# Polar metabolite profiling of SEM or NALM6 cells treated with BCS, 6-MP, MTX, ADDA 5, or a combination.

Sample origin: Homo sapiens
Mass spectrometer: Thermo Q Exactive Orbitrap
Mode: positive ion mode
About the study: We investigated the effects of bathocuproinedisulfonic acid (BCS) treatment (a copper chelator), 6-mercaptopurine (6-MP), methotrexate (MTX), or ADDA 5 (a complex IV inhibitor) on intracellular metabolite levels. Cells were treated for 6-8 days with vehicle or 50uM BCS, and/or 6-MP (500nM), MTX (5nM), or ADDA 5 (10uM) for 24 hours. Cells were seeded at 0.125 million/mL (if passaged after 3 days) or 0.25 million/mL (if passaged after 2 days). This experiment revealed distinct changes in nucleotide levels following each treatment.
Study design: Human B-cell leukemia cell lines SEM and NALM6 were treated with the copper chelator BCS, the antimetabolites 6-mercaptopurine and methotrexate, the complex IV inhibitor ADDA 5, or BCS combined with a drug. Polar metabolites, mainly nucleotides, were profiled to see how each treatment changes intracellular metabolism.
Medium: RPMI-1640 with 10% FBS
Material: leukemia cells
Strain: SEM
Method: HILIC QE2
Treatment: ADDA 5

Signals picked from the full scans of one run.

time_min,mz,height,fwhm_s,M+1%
2.39,405.140,4.0e6,7,19
2.39,279.097,3.7e6,7,18
2.39,250.118,3.1e6,7,-
2.39,151.087,3.0e6,7,-
2.39,178.097,2.6e6,7,-
2.39,584.107,2.3e6,6,37
2.39,220.072,2.0e6,6,-
2.39,447.096,2.0e6,6,-
2.41,239.066,2.6e8,7,11
2.41,195.076,3.7e7,6,11
2.41,149.071,2.5e7,12,9
2.41,137.071,1.0e7,10,6
2.41,133.076,1.0e7,6,6
2.41,177.066,6.2e6,7,10
2.41,81.045,5.9e6,18,-
2.41,123.079,3.2e6,22,-
2.41,586.123,2.2e6,4,32
2.41,128.118,2.0e6,22,-
2.41,240.063,1.8e6,4,-
2.41,120.068,1.8e6,12,-
2.51,121.076,5.1e6,7,11
2.51,136.063,2.9e6,6,7
2.51,100.063,2.0e6,6,-
2.51,139.074,1.9e6,7,-
2.53,167.082,8.7e7,15,9
2.53,124.090,2.4e6,7,-
2.58,169.097,1.2e7,10,9
2.63,370.273,3.4e7,6,-
2.63,101.071,1.7e7,6,-
2.63,355.113,1.6e7,13,15
2.63,760.583,1.5e7,6,48
2.63,140.082,9.9e6,6,-
2.63,366.075,9.7e6,6,18
2.63,786.599,7.9e6,6,50
2.63,126.103,6.8e6,37,-
2.63,323.087,5.9e6,7,19
2.63,197.092,5.5e6,6,-
2.63,810.599,5.4e6,6,53
2.63,788.614,5.4e6,6,52
2.63,142.098,5.3e6,6,-
2.63,732.553,4.8e6,6,44
2.63,377.095,3.4e6,6,14
2.63,87.092,3.3e6,6,-
2.63,758.567,3.3e6,6,44
2.63,99.055,3.1e6,6,-
2.63,703.573,3.0e6,6,41
2.63,808.584,2.9e6,6,51
2.63,782.568,2.8e6,6,52
2.63,554.107,2.7e6,6,27
2.63,97.076,2.6e6,6,-
2.63,127.087,2.4e6,6,-
2.63,128.118,2.3e6,6,-
2.63,351.082,2.2e6,6,18
2.63,294.054,2.2e6,6,-
2.63,99.075,2.2e6,6,-
2.73,85.076,2.5e7,6,6
2.73,123.079,3.8e6,12,-
2.76,81.045,5.4e6,12,4
2.76,85.040,2.2e6,12,-
2.76,99.075,2.2e6,10,-
2.76,100.063,2.1e6,12,-
2.78,83.060,6.3e6,13,-
2.78,124.064,6.2e6,9,-
2.78,149.082,4.6e6,12,-
2.78,788.614,3.4e6,9,46
2.78,251.102,2.7e6,12,17
2.78,554.107,2.5e6,9,-
2.78,111.067,2.1e6,12,-
2.83,98.071,5.2e7,9,-
2.86,85.076,2.1e7,4,-
2.91,79.021,1.0e7,4,-
2.91,111.055,2.1e6,13,-
2.93,137.082,4.8e6,46,-
2.93,125.082,3.2e6,10,6
2.96,79.021,2.4e7,4,-
2.96,102.055,6.0e6,10,5
2.96,201.087,5.0e6,7,10
2.98,183.077,1.5e7,7,9
2.98,155.082,1.1e7,18,6
2.98,101.071,9.7e6,4,-
2.98,760.583,8.6e6,6,44
2.98,786.599,4.7e6,6,47
2.98,81.045,4.6e6,6,-
2.98,256.093,3.9e6,15,13
2.98,788.614,3.5e6,6,53
2.98,810.599,2.9e6,6,46
2.98,732.553,2.4e6,6,41
3.01,85.076,2.5e7,7,-
3.06,79.021,3.5e7,13,3
3.11,98.071,5.1e7,12,4
3.11,85.076,2.7e7,7,-
3.11,149.071,1.8e7,12,-
3.11,81.045,4.7e6,7,-
3.11,99.055,3.1e6,12,-
3.11,290.087,2.5e6,15,-
3.13,166.098,6.1e7,22,-
3.13,101.071,1.4e7,10,-
3.13,190.098,8.7e6,21,9
3.13,123.055,2.1e6,19,-
3.18,102.055,2.3e6,9,-
3.20,167.101,5.4e6,40,-
3.20,313.103,5.2e6,16,14
3.20,340.113,2.8e6,18,18
3.40,445.108,2.9e6,28,24
3.45,185.092,7.7e7,18,8
3.45,149.071,1.9e7,12,10
3.45,373.124,2.0e6,35,22
3.45,127.039,1.9e6,16,-
3.47,98.071,5.1e7,9,-
3.47,85.076,3.5e7,9,4
3.47,126.103,6.1e6,15,-
3.47,81.045,5.1e6,9,-
3.47,167.093,4.2e6,107,-
3.47,110.071,3.4e6,44,5
3.47,87.092,2.7e6,44,-
3.47,111.067,2.4e6,6,-
3.47,128.118,2.2e6,29,-
3.47,138.103,1.8e6,100,-
3.47,138.066,1.8e6,107,-
3.50,151.098,5.6e6,28,-
3.50,137.082,5.3e6,31,-
3.50,103.087,4.3e6,18,-
3.50,136.087,2.8e6,64,-
3.50,192.124,2.3e6,19,11
3.50,166.109,2.0e6,109,-
3.50,190.109,1.8e6,31,-
3.52,290.087,8.2e6,20,10
3.52,170.081,2.3e6,19,8
3.60,101.071,1.4e7,7,5
3.60,167.082,1.0e7,13,-
3.60,83.060,7.1e6,7,-
3.60,112.087,6.0e6,42,-
3.60,111.092,2.5e6,37,-
3.60,111.067,2.5e6,6,-
3.60,153.077,2.4e6,7,-
3.62,140.082,9.5e6,86,6
3.62,122.071,9.3e6,53,-
3.62,149.082,4.8e6,7,8
3.62,142.098,4.5e6,10,-
3.62,153.114,2.9e6,41,-
3.62,85.040,2.5e6,7,-
3.62,100.063,2.4e6,4,-
3.62,165.114,2.3e6,29,-
3.62,139.098,2.2e6,52,-
3.67,95.060,7.8e6,12,5
3.69,113.071,4.1e7,12,6
3.69,127.087,2.1e6,28,-
3.72,359.108,2.8e6,20,15
3.72,171.076,2.0e6,28,11
3.81,477.950,5.1e6,36,-
3.81,450.933,2.8e6,20,-
3.81,195.077,2.7e6,46,10
3.84,137.082,4.6e6,13,-
3.84,110.071,3.8e6,32,-
3.84,101.035,1.8e6,13,-
3.86,85.076,3.5e7,16,4
3.86,119.082,2.1e6,13,-
3.89,445.978,5.9e7,64,17
3.89,215.103,9.2e6,38,-
3.89,213.087,5.5e6,56,-
3.89,163.098,3.2e6,203,-
3.89,410.940,1.9e6,49,-
3.91,124.082,2.1e6,33,-
3.96,172.060,4.1e6,20,8
3.98,232.081,9.3e6,19,10
3.98,180.087,5.5e6,33,7
4.03,124.083,1.8e6,14,-
4.06,343.113,1.2e7,36,-
4.08,101.071,9.6e6,14,-
4.08,122.071,6.3e6,14,-
4.08,81.045,5.9e6,26,5
4.08,123.079,4.5e6,20,-
4.08,99.075,2.3e6,26,-
4.08,111.067,2.0e6,22,-
4.08,100.063,1.8e6,26,-
4.13,241.064,1.8e6,6,-
4.13,301.102,1.8e6,40,15
4.15,104.071,1.8e6,12,-
4.22,143.082,8.4e6,10,7
4.27,284.070,1.1e7,6,-
4.27,136.062,8.6e6,14,5
4.27,137.082,4.5e6,52,-
4.27,103.087,3.6e6,7,-
4.27,241.064,3.3e6,6,11
4.27,97.076,2.7e6,20,-
4.27,130.050,2.5e6,14,-
4.27,309.065,2.4e6,6,14
4.27,73.076,2.1e6,7,-
4.30,85.076,3.0e7,9,-
4.30,101.071,1.3e7,7,-
4.30,122.071,7.6e6,9,-
4.30,142.098,3.9e6,6,-
4.34,257.077,8.3e7,59,12
4.39,85.076,2.1e7,7,-
4.44,204.087,2.3e6,25,9
4.46,122.071,7.0e6,19,-
4.46,81.045,6.6e6,9,3
4.46,149.082,4.2e6,13,-
4.46,126.103,4.1e6,17,-
4.46,142.098,3.5e6,13,5
4.46,125.071,2.9e6,35,6
4.49,98.071,4.8e7,9,4
4.49,85.076,3.3e7,9,5
4.49,125.090,1.7e7,162,3
4.49,101.071,1.1e7,7,-
4.49,107.060,1.9e6,6,-
4.49,111.067,1.9e6,10,-
4.49,101.035,1.8e6,9,-
4.51,143.082,4.5e6,7,-
4.51,79.021,1.9e6,43,-
4.54,117.085,3.2e6,20,4
4.59,241.064,1.9e6,9,-
4.63,85.076,2.4e7,12,-
4.63,110.071,3.0e6,32,-
4.63,481.048,2.4e6,23,21
4.66,81.045,5.3e6,12,-
4.66,123.079,5.1e6,7,-
4.66,82.053,1.9e6,6,-
4.68,289.055,7.7e6,16,12
4.78,201.087,2.6e6,35,9
4.78,241.064,2.4e6,7,-
4.80,98.071,3.3e7,13,-
4.80,166.086,3.2e6,10,-
4.80,231.097,1.9e6,42,11
4.83,83.060,4.8e6,17,-
4.85,148.060,8.0e6,14,6
4.90,176.114,1.2e7,16,-
4.90,129.105,1.1e7,12,-
4.90,166.086,6.3e6,12,8
4.92,120.081,6.0e6,6,9
4.92,120.066,2.1e6,41,-
4.95,123.079,3.2e6,33,-
4.97,120.081,6.2e6,6,8
5.04,168.066,4.0e6,20,9
5.04,378.968,3.0e6,70,15
5.04,138.055,1.9e6,20,-
5.07,120.081,4.5e6,4,-
5.07,157.061,2.4e6,46,-
5.09,186.076,9.0e6,23,8
5.09,185.092,6.2e6,26,8
5.12,101.071,1.4e7,16,4
5.12,140.082,9.1e6,30,7
5.12,83.060,6.0e6,14,-
5.12,126.103,5.9e6,12,6
5.12,151.098,4.5e6,32,8
5.12,137.082,4.4e6,6,-
5.12,149.082,4.3e6,20,8
5.12,142.098,4.1e6,16,6
5.12,153.077,2.3e6,20,-
5.12,241.064,2.2e6,12,12
5.12,111.067,2.2e6,13,-
5.12,99.075,2.2e6,33,-
5.12,139.098,2.1e6,17,-
5.14,122.071,6.5e6,29,-
5.14,112.087,5.2e6,19,-
5.14,167.093,3.9e6,35,-
5.14,165.114,2.0e6,33,8
5.16,241.028,5.8e6,84,9
5.19,98.071,4.4e7,25,-
5.24,137.082,3.3e6,13,-
5.26,414.005,8.3e7,70,17
5.26,809.977,9.9e6,29,37
5.28,173.092,1.1e7,17,7
5.36,101.071,7.5e6,12,-
5.38,132.102,7.7e6,4,-
5.38,122.071,5.0e6,25,-
5.38,112.087,3.4e6,12,-
5.38,111.055,2.6e6,15,7
5.41,125.090,1.3e7,10,-
5.41,139.119,5.5e6,7,-
5.41,86.096,3.1e6,10,-
5.43,132.102,9.0e6,7,-
5.50,101.071,9.6e6,6,-
5.50,137.082,2.6e6,9,-
5.50,97.076,2.1e6,15,-
5.50,87.092,1.9e6,6,-
5.53,98.071,4.5e7,19,-
5.58,86.096,2.5e6,4,-
5.62,100.063,2.0e6,13,-
5.65,255.043,1.6e7,13,10
5.67,83.060,3.9e6,6,-
5.67,81.045,3.8e6,13,-
5.67,122.071,3.5e6,6,-
5.72,481.048,1.8e6,6,24
5.79,122.071,4.9e6,7,-
5.79,137.082,3.4e6,18,-
5.84,415.098,1.3e7,9,19
5.84,431.093,3.0e6,9,18
5.89,85.076,1.8e7,6,-
5.89,86.096,8.0e6,7,-
5.94,118.086,4.7e6,6,5
5.94,438.060,4.2e6,9,18
5.94,287.087,3.6e6,16,-
5.94,231.097,2.7e6,34,9
5.94,192.087,2.2e6,42,-
5.97,101.071,1.2e7,6,4
5.97,142.098,3.5e6,9,6
5.97,110.071,2.5e6,10,-
5.97,87.092,2.5e6,9,-
5.97,301.048,2.0e6,18,10
5.97,97.076,1.9e6,10,-
6.04,132.102,1.7e7,6,7
6.04,139.119,1.1e7,6,-
6.04,86.096,7.5e6,6,6
6.04,120.066,5.7e6,6,-
6.04,92.110,4.3e6,6,-
6.04,102.055,3.7e6,7,-
6.04,137.082,3.5e6,29,-
6.04,125.082,2.7e6,6,-
6.06,98.071,3.0e7,13,-
6.11,100.063,1.8e6,7,-
6.14,98.071,4.5e7,12,4
6.14,101.071,6.7e6,7,-
6.14,196.061,2.5e6,9,9
6.19,120.066,1.1e7,16,-
6.19,102.055,1.1e7,6,-
6.19,86.096,2.4e6,6,-
6.31,156.072,1.9e7,15,-
6.31,203.103,1.2e7,31,8
6.31,150.058,8.0e6,15,6
6.31,138.049,4.7e6,13,-
6.31,188.071,2.3e6,15,-
6.31,133.032,2.2e6,16,-
6.31,90.055,1.9e6,15,-
6.36,102.055,2.0e7,10,-
6.36,122.071,6.4e6,12,8
6.36,137.082,3.5e6,13,-
6.38,85.076,8.7e6,7,-
6.38,126.103,3.4e6,19,-
6.43,98.071,3.4e7,10,5
6.46,124.087,1.5e8,28,-
6.46,101.071,9.7e6,6,5
6.46,112.087,5.0e6,10,-
6.46,83.060,4.0e6,10,4
6.46,97.076,3.1e6,6,-
6.46,110.071,2.6e6,10,-
6.46,142.098,2.5e6,10,5
6.46,87.092,2.2e6,12,-
6.46,81.045,2.2e6,18,-
6.50,141.066,5.4e6,21,7
6.55,159.076,3.3e6,18,6
6.65,125.090,9.0e6,15,-
6.68,120.066,1.0e7,12,-
6.70,232.081,2.9e6,24,11
6.73,85.076,2.0e7,6,5
6.95,124.087,6.5e7,9,7
6.95,98.071,1.8e7,7,-
7.02,397.145,1.9e6,10,14
7.05,102.055,9.1e6,12,4
7.05,118.086,5.8e6,10,5
7.05,222.097,3.0e6,13,8
7.05,158.154,1.9e6,10,7
7.07,124.100,3.7e6,10,-
7.12,85.076,3.9e6,4,-
7.15,120.066,6.7e7,10,-
7.15,84.044,2.7e6,10,-
7.22,166.098,3.3e6,18,-
7.22,230.186,2.3e6,9,11
7.27,98.071,1.7e7,7,-
7.27,85.076,7.7e6,9,-
7.27,101.071,3.2e6,7,-
7.27,112.087,2.0e6,7,-
7.27,140.082,2.0e6,7,-
7.27,83.060,1.9e6,9,-
7.30,116.071,1.6e8,13,6
7.30,120.066,4.0e7,9,-
7.30,122.084,2.5e7,13,-
7.30,287.087,7.5e6,16,14
7.30,70.065,3.8e6,13,8
7.30,127.050,3.6e6,12,-
7.30,245.076,2.9e6,13,10
7.32,185.092,5.6e6,15,7
7.32,377.118,2.5e6,9,11
7.37,257.077,3.4e7,12,11
7.37,157.061,2.0e7,9,7
7.37,139.050,9.9e6,12,7
7.37,276.071,9.6e6,12,11
7.37,387.103,4.6e6,12,18
7.37,167.082,4.4e6,13,8
7.37,303.082,4.3e6,19,13
7.37,358.124,3.7e6,15,16
7.37,273.071,3.7e6,12,5
7.37,124.063,3.2e6,10,9
7.37,192.050,2.3e6,12,-
7.37,344.108,2.2e6,12,11
7.37,282.083,2.0e6,12,-
7.37,347.108,1.9e6,10,10
7.37,289.103,1.8e6,12,-
7.37,109.040,1.8e6,10,-
7.39,433.108,1.8e6,10,15
7.42,275.087,1.9e7,18,10
7.42,229.082,5.4e6,12,11
7.42,211.071,2.4e6,12,11
7.42,306.081,1.9e6,12,12
7.42,261.108,1.8e6,15,12
7.44,378.139,5.4e6,12,17
7.47,98.071,2.3e7,6,-
7.49,247.092,6.2e6,13,9
7.49,231.097,3.2e6,15,-
7.52,256.093,9.5e7,10,11
